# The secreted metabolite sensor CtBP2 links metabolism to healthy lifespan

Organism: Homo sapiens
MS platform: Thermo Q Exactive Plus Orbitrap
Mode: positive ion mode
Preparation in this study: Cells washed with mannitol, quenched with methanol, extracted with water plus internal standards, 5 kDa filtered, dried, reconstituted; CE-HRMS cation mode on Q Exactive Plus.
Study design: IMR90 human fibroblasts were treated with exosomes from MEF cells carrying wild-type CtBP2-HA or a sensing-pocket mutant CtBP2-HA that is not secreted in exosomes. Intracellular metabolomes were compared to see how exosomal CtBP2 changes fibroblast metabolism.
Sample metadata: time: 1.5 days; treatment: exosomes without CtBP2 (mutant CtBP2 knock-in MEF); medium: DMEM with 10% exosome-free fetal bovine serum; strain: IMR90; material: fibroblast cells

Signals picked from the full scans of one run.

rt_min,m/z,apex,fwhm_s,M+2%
8.61,148.068,9.4e4,4,-
8.61,148.077,6.8e4,4,-
8.61,85.028,6.7e4,3,-
8.61,148.047,5.3e4,5,-
8.61,295.172,1.5e4,4,-
8.61,69.113,1.2e4,5,-
8.62,148.069,8.4e4,6,-
8.62,130.048,6.5e4,3,-
8.62,294.129,4.6e4,6,-
8.62,313.106,2.6e4,3,-
8.62,104.071,1.6e4,3,-
8.62,352.196,1.5e4,5,-
8.62,103.054,4.4e4,2,-
8.62,336.164,3.1e4,3,-
8.62,277.103,2.4e4,6,-
8.64,148.040,5.3e4,3,-
8.64,114.055,3.1e4,3,-
8.64,247.985,2.1e4,2,-
8.64,349.032,2.0e4,3,-
8.64,376.232,1.8e4,3,-
8.64,667.086,1.7e4,3,-
8.66,302.305,3.2e4,23,-
8.66,583.245,2.4e4,4,-
8.66,352.175,1.5e4,4,-
8.66,104.061,1.5e4,3,-
8.67,787.106,8.4e4,6,-
8.67,73.065,5.2e4,94,-
8.67,370.175,3.7e4,3,-
8.67,77.038,2.3e4,3,-
8.67,529.206,1.9e4,4,-
8.68,131.049,1.0e5,3,-
8.68,161.361,7.3e4,3,-
8.68,148.080,4.7e4,4,-
8.68,132.958,4.1e4,6,-
8.68,167.086,3.9e4,4,-
8.68,91.054,3.0e4,5,-
8.68,366.190,1.4e4,5,-
8.69,167.084,1.4e5,2,17
8.69,171.022,7.8e4,3,-
8.69,166.316,2.7e4,5,-
